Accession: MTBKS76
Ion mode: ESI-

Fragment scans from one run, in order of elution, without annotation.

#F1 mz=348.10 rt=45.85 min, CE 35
207.01 95
278.96 7
290.89 39
304.00 100
304.99 8

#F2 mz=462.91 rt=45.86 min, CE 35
160.94 4
218.96 7
220.96 5
394.85 4
403.97 19
404.84 100
405.91 12

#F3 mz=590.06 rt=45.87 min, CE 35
207.10 53
207.96 9
278.78 9
304.11 55
305.19 8
370.15 6
448.93 100
449.95 18
452.73 7
463.01 12
464.90 10
480.89 13
497.88 5
520.37 24
522.08 21
522.87 90
531.90 82
532.94 10
542.63 11
543.69 11
544.70 7
572.48 7

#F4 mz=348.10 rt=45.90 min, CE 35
206.97 94
278.93 7
290.82 40
304.01 100
305.02 6

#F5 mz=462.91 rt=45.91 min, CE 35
219.02 6
221.00 6
394.92 5
404.11 22
404.83 100
405.82 15

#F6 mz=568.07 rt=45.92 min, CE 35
207.16 23
304.08 12
322.90 7
347.83 100
348.89 6
432.83 5
467.25 5
498.82 9
500.86 12
510.77 5
521.46 6
522.91 6
524.56 7
525.24 4

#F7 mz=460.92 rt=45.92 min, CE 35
218.88 8
392.81 6
402.81 100
403.91 14

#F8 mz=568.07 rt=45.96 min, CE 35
207.01 13
218.92 4
304.18 13
324.91 5
347.87 100
499.00 6
500.22 13
510.73 6
520.68 7
521.79 5
522.68 4
525.10 18

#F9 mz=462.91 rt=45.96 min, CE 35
160.96 5
218.92 6
221.02 5
394.95 5
403.86 15
404.83 100
405.85 14

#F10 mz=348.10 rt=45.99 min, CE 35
206.95 100
278.85 7
290.84 39
304.03 96
305.15 7

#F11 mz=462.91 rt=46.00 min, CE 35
220.89 9
283.09 7
404.01 20
404.85 100
405.83 16

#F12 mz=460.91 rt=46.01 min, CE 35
218.83 10
392.94 6
402.84 100
403.78 16
413.93 6

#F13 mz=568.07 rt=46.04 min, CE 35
207.02 21
303.94 19
339.22 4
347.22 12
347.85 100
348.93 9
482.76 6
498.64 13
500.78 13
508.95 6
510.85 7
521.81 10
523.04 8
525.18 32
550.80 5

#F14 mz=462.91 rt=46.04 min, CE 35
218.85 5
220.90 6
283.02 6
403.79 12
404.79 100
405.88 12

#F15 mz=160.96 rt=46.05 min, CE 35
85.89 3
92.82 6
101.91 10
117.01 3
124.97 62
130.84 6
143.12 3
161.00 100

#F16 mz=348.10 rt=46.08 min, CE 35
206.96 100
208.09 4
278.87 6
290.86 40
304.03 98
305.08 6

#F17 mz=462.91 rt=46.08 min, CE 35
218.93 6
283.08 5
403.79 14
404.80 100
405.89 14
415.78 5

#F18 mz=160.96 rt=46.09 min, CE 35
72.97 4
84.84 2
88.75 7
97.08 12
112.73 2
124.90 38
126.10 2
128.42 7
133.14 2
160.90 100

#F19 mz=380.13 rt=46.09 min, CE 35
264.97 32
266.06 5
302.01 100
303.01 11

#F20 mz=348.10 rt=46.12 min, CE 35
207.05 94
208.12 5
278.83 9
290.85 38
304.01 100
305.09 6

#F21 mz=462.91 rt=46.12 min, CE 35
218.87 7
283.07 4
394.90 5
403.76 15
404.78 100
405.78 11

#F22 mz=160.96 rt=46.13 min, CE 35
112.88 5
116.05 4
124.97 62
125.97 3
142.88 5
160.91 100

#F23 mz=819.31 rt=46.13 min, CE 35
257.14 11
283.12 33
301.04 27
355.13 11
403.02 11
463.05 93
639.05 86
639.97 35
656.44 18
657.13 100
658.19 17
681.89 13
698.74 20
750.27 22
758.50 54
760.50 11
771.34 44
772.32 27
773.11 15
774.30 11
785.58 12
787.09 56

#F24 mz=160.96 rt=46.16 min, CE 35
84.97 3
112.84 3
115.93 5
124.90 66
125.90 7
131.01 10
142.16 8
160.99 100

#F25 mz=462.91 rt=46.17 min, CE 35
218.92 6
402.77 6
404.73 100
405.85 13

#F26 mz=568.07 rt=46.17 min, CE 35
207.02 20
304.05 23
347.87 100
348.82 8
498.68 8
500.86 11
521.15 9
522.02 11
522.86 8
525.16 50

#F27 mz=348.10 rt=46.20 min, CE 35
207.00 91
208.12 4
278.87 5
290.86 39
304.05 100
305.13 7

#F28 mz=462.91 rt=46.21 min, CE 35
218.86 4
221.02 6
394.88 7
404.04 21
404.83 100
405.82 22

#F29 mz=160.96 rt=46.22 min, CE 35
84.93 4
97.11 6
124.96 40
126.08 7
160.86 100

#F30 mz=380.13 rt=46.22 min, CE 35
242.87 4
265.12 45
266.09 6
302.04 100
303.07 13
345.97 6

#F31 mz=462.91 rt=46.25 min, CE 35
218.90 5
403.93 15
404.84 100
405.81 14
415.78 4

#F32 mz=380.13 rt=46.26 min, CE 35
265.03 46
266.15 4
302.01 100
303.08 18
311.04 4
346.09 5

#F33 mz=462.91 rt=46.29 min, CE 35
160.96 5
218.95 6
220.99 6
394.83 5
404.02 18
404.86 100
405.84 16

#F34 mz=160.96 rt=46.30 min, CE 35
115.89 12
118.94 5
124.95 69
131.10 13
161.03 100

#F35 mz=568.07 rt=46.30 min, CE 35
207.01 20
304.05 11
322.85 5
347.80 100
498.63 6
499.72 5
500.75 12
508.89 7
521.67 6
522.72 6
525.18 20
550.27 4

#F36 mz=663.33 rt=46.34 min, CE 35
299.19 5
354.14 5
455.25 16
498.26 6
499.05 69
500.12 33
500.87 8
515.01 77
516.04 27
517.01 6
593.73 15
594.60 27
595.60 5
599.41 5
600.68 16
601.38 100
602.41 21
615.60 6
616.91 91
617.97 4

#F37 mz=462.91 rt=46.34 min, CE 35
218.86 6
220.85 5
394.80 7
402.74 7
404.01 18
404.82 100
405.89 15
415.82 5

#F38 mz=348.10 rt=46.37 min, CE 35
207.02 93
208.05 5
278.83 5
290.85 38
303.99 100
305.04 6

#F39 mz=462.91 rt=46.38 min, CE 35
218.97 7
220.92 8
394.83 5
404.05 22
404.81 100
405.90 15

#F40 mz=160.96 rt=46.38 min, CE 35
58.03 3
82.78 4
115.86 8
124.90 58
126.06 4
128.73 2
131.07 9
160.92 100

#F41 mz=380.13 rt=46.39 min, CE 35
264.95 43
302.00 100
303.15 19
310.78 4

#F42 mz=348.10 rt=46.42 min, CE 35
206.96 100
278.80 7
290.79 42
304.00 92
304.93 7

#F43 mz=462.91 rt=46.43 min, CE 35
218.98 5
221.01 6
404.06 20
404.84 100
405.89 14

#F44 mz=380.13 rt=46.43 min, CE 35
242.85 4
265.00 38
266.09 4
302.09 100
303.06 16

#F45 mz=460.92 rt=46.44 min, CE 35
219.01 10
393.04 6
402.82 100
403.90 17
413.83 5

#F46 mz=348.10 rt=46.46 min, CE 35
207.02 96
278.88 6
290.90 33
304.04 100
305.04 6

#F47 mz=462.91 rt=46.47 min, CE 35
218.89 6
394.80 5
403.80 10
404.79 100
405.91 11
415.73 5

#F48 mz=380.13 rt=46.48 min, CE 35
242.76 4
265.02 41
266.14 7
302.07 100
303.14 17
310.75 5

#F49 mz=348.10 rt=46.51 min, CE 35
207.01 100
278.81 7
290.94 38
303.99 98
304.96 6

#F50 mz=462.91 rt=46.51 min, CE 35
218.96 4
220.93 6
403.89 11
404.81 100
405.92 13

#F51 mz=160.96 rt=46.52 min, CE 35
58.89 3
73.04 3
93.10 3
97.28 5
124.99 67
125.93 6
130.20 9
130.91 6
133.02 4
160.95 100

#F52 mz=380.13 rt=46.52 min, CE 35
265.02 46
266.08 9
302.04 100
303.14 18

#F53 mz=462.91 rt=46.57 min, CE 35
218.95 5
220.90 4
403.90 12
404.84 100
405.80 16

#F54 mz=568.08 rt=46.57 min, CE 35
206.97 19
304.14 15
347.83 100
348.95 5
407.00 9
432.74 4
498.94 5
500.74 16
508.15 5
520.62 4
521.83 7

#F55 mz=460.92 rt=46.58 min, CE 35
160.93 7
218.90 11
393.03 8
402.81 100
403.84 15
413.76 6
415.84 5

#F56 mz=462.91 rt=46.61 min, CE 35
218.95 5
220.94 5
394.78 4
404.18 21
404.87 100
405.91 14

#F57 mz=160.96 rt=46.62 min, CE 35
92.80 3
124.84 63
125.74 3
131.05 3
160.88 100

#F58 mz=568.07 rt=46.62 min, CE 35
207.00 26
218.94 5
304.02 15
324.96 4
347.76 100
407.05 6
432.83 6
498.75 8
500.58 16
508.64 5
520.55 5
521.74 12

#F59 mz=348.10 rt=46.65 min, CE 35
206.93 100
208.09 4
278.78 6
290.80 42
303.97 99
305.02 6

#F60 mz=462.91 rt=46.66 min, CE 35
218.93 6
220.95 4
403.87 12
404.83 100
405.88 21
